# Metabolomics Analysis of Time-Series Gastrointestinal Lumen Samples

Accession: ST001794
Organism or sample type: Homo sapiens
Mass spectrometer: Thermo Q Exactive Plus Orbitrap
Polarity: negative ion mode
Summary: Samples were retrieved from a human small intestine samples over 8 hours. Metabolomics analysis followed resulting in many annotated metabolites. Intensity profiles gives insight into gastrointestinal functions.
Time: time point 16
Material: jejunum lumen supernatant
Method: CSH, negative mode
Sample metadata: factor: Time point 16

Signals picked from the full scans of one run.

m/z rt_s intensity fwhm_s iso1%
644.4170 45 3.1e5 2 -
377.2709 45 3.1e5 3 -
430.8687 45 2.9e5 1 -
183.0108 45 2.7e5 2 -
227.2003 45 1.8e5 3 -
199.1690 46 1.3e5 3 -
139.0383 46 2.4e5 3 -
469.2628 46 2.0e5 4 -
368.2450 46 1.7e5 4 -
212.0489 47 1.7e5 5 -
212.1333 47 8.0e5 3 -
213.0185 47 1.1e5 5 -
212.1270 48 7.8e5 4 15
370.8668 48 1.1e5 4 -
116.9707 49 1.8e5 6 -
396.9291 49 1.4e5 5 -
137.0257 49 2.8e5 4 -
535.3070 49 1.0e5 2 -
201.0239 50 1.1e5 5 -
374.8928 50 2.1e5 8 -
212.0512 50 1.9e5 15 -
299.0047 50 1.3e5 8 -
212.0991 50 1.3e5 6 -
336.9627 50 9.3e4 2 -
200.9483 50 1.8e5 16 -
237.8699 50 1.1e5 8 -
336.8970 50 9.7e4 6 -
293.1780 51 7.0e5 3 16
212.9259 51 2.7e5 9 -
711.3346 51 2.7e5 3 -
675.3574 51 2.0e5 3 41
507.2706 51 1.1e5 4 -
434.8597 51 9.9e4 4 -
316.9224 51 9.5e4 3 -
735.3785 51 4.6e5 4 40
600.3293 51 1.5e5 2 -
175.9515 51 9.4e4 3 -
276.9415 51 9.4e4 8 -
414.8857 52 1.2e5 12 -
434.9304 52 9.8e4 9 -
124.9666 52 2.8e5 38 -
114.9345 53 2.6e5 7 -
213.1351 53 1.4e5 5 -
142.0393 53 9.6e4 4 -
292.8901 53 2.7e5 18 -
407.1856 53 1.2e5 3 -
137.0257 53 3.0e5 4 -
254.9597 54 2.1e5 24 -
499.1474 54 1.7e5 4 -
576.3281 54 4.0e5 4 34
310.9007 55 2.5e5 17 -
211.2261 55 1.8e5 12 -
213.1323 55 1.2e5 2 -
220.9550 55 1.1e5 6 -
571.2864 55 1.1e5 3 -
478.2918 55 3.8e5 3 32
526.3126 55 1.7e5 3 -
607.3832 55 1.5e5 3 23
314.9263 56 3.0e5 16 -
118.9677 56 9.3e4 3 -
212.1336 56 5.2e5 2 -
213.0190 56 1.3e5 4 -
194.9045 56 1.7e5 4 -
260.9156 56 1.1e5 4 -
116.0237 56 1.1e5 9 -
352.9277 56 1.0e5 2 -
364.8876 56 9.4e4 13 -
535.3442 57 1.4e5 3 -
313.2372 57 1.2e5 6 -
315.9257 57 8.7e4 4 -
199.1689 57 8.7e5 6 13
295.2265 57 8.6e5 6 20
286.9106 57 5.7e5 15 -
287.9102 57 1.0e5 4 -
268.9000 57 1.0e5 4 -
212.0394 57 9.3e4 5 -
212.0207 58 6.7e5 9 -
212.1032 58 1.0e5 17 -
240.8693 58 1.8e5 10 -
140.9815 58 1.3e5 9 -
213.1355 58 1.2e5 9 -
246.9798 58 1.2e5 6 -
474.8517 58 9.5e4 4 -
212.0581 59 5.6e5 28 -
135.0342 59 1.9e5 8 -
141.9808 59 1.5e5 7 -
209.9330 59 1.5e5 16 -
203.9440 59 1.1e5 6 -
621.3985 59 2.2e5 6 -
201.9479 59 2.0e5 15 -
531.3150 59 1.3e5 2 -
238.8690 59 1.1e5 9 -
159.9739 59 9.8e4 10 -
138.9858 59 8.7e4 2 -
202.9441 59 5.8e5 21 -
114.9345 59 2.5e5 12 -
271.1693 60 1.9e5 3 -
253.2160 60 1.3e5 3 -
212.0923 60 3.2e5 21 -
145.0489 60 1.4e5 5 -
415.2239 60 1.1e5 4 -
166.9819 60 9.9e4 5 -
307.1933 61 4.9e5 4 -
457.2787 61 4.6e5 4 30
232.9780 61 4.3e5 38 -
244.0633 61 2.9e5 50 -
638.3291 61 1.5e5 5 -
146.0230 61 1.1e5 13 -
510.2896 61 1.0e5 6 -
622.4021 61 9.2e4 6 -
552.3283 61 7.9e5 6 30
456.3340 61 2.1e5 5 -
212.0547 62 3.7e5 4 -
236.9149 62 2.3e5 13 -
299.2576 62 2.0e5 7 -
304.2124 62 1.8e5 5 -
612.3287 62 1.1e5 3 -
163.1111 62 1.8e5 50 -
483.3535 62 1.5e5 3 -
458.3314 62 9.8e4 3 -
337.2039 63 5.1e5 4 26
156.9418 63 3.7e5 38 -
819.3970 63 9.2e5 6 35
388.2509 63 8.9e5 4 15
176.9476 63 7.7e5 13 -
139.0053 63 4.2e5 6 -
509.2861 63 4.0e5 7 -
759.3760 63 3.7e5 5 35
340.2015 63 3.6e5 8 -
184.3483 63 2.8e5 5 -
480.3786 63 2.2e5 4 -
156.9957 63 1.9e5 6 -
588.3285 63 1.7e5 5 -
233.1534 63 1.6e5 3 -
184.3535 63 1.6e5 3 -
358.1497 63 1.6e5 7 -
1017.5784 63 1.5e5 2 88
169.3434 63 1.2e5 3 -
178.3378 63 1.1e5 5 -
443.2995 64 8.9e5 5 35
513.3046 64 3.0e5 4 20
751.3726 64 2.8e5 2 39
1355.7532 64 2.6e5 3 77
135.0342 64 2.1e5 7 -
552.2820 64 1.5e5 4 -
559.3099 64 1.5e5 3 -
177.9473 64 1.4e5 4 -
377.2710 64 3.8e5 6 15
212.1348 64 2.3e5 4 -
178.9435 64 1.9e5 10 -
720.3790 64 1.3e5 4 -
175.9514 64 1.2e5 3 -
319.2108 65 2.5e5 3 -
805.3813 65 1.8e5 5 -
901.4001 65 1.3e5 7 -
238.9103 65 1.1e5 9 -
579.3473 65 5.3e5 4 22
369.2389 65 3.7e5 29 -
324.2165 65 1.7e5 4 -
576.3001 65 1.6e5 4 -
171.1374 65 1.5e5 4 -
469.3145 65 1.5e5 3 -
311.1791 65 1.2e5 3 -
564.3282 65 1.2e5 4 -
309.1824 66 3.0e5 4 -
368.2454 66 2.2e5 17 -
841.3789 66 1.5e5 3 -
397.1850 66 1.1e5 3 -
521.3282 66 9.2e4 7 -
136.9350 66 1.1e5 7 -
225.1845 67 4.6e5 5 -
201.9479 67 1.9e5 17 -
220.0188 67 1.5e5 3 -
298.1288 67 1.1e5 10 -
617.4032 67 2.6e5 9 34
203.9440 67 1.1e5 11 -
540.3283 67 3.4e5 4 -
221.1533 67 1.1e5 4 -
173.9558 68 4.7e5 39 21
137.0257 68 3.9e5 7 -
279.2315 68 2.2e5 7 -
234.8704 68 1.2e5 3 -
268.9000 68 1.0e5 3 -
370.8668 68 9.4e4 3 -
226.0896 68 1.1e5 9 -
254.9596 69 2.2e5 18 -
200.9484 69 2.1e5 18 -
332.2691 69 1.3e5 3 -
220.9550 69 9.7e4 13 -
164.0449 69 9.2e4 5 -
310.9008 69 2.1e5 18 -
250.1436 69 1.4e5 2 -
464.2763 70 6.8e5 4 27
142.9772 70 5.2e5 60 -
628.3596 70 1.9e5 4 53
297.1847 70 1.4e5 2 -
118.0281 70 1.3e5 2 -
275.2004 70 1.1e5 4 -
374.2894 70 9.6e4 7 -
144.9728 70 2.1e5 38 -
